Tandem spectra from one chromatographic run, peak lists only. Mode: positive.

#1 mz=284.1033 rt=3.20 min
108.080 801
118.068 475
134.095 496
138.039 461
163.986 425
166.070 829
203.103 999
204.108 928
211.148 560
258.090 496

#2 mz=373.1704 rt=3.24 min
161.054 397
189.086 668
203.098 427
241.072 411
341.172 452
343.182 517
352.228 984
353.231 572
358.218 999
370.294 472

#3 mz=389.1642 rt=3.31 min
149.023 175
243.103 207
262.128 185
276.145 201
326.192 154
358.182 156
358.222 999
372.198 142
375.219 165
387.175 225

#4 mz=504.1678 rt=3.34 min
119.084 496
184.074 376
219.088 383
238.177 458
255.087 413
273.143 556
304.022 443
308.223 999
352.250 458
501.274 474

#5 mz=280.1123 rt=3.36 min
164.918 647
168.080 358
176.991 363
203.105 999
209.080 380
210.087 494
237.114 784
252.137 806
278.137 420
278.166 937

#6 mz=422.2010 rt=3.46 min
140.082 614
183.034 475
188.099 532
203.069 491
268.155 614
343.185 581
390.203 597
411.148 589
417.221 516
420.103 999

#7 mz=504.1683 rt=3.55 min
171.064 44
230.114 51
231.120 41
335.122 40
352.252 43
392.233 57
423.198 38
501.052 50
501.235 48
502.191 999

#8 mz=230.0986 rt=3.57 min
118.878 493
145.939 493
154.052 674
170.064 806
172.052 770
172.078 566
197.083 578
198.112 590
228.137 650
228.276 999

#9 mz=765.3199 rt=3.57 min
273.088 109
275.089 109
307.079 678
308.082 132
309.080 243
310.077 59
414.152 999
415.153 284
416.151 494
417.152 74

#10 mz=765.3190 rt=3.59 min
263.095 87
275.089 86
307.079 772
308.082 126
309.078 414
310.081 93
414.152 999
415.157 268
416.151 450
417.153 235

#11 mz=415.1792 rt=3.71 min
119.084 710
120.089 126
174.083 122
257.150 124
383.183 999
384.186 326
385.193 248
397.197 313
403.727 133
413.267 309

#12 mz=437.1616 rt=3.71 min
159.975 891
218.067 729
230.068 756
238.095 756
257.185 999
327.165 729
342.192 756
373.178 675
435.175 797
435.213 878

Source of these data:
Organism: Cyanobacteria
MS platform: maXis
Preparation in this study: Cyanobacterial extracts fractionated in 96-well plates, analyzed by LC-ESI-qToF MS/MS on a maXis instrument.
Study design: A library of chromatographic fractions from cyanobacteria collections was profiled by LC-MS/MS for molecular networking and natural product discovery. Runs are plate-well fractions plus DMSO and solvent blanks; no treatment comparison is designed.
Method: LC-ESI-qToF MS/MS, maXis
Dataset: Cyanobacteria
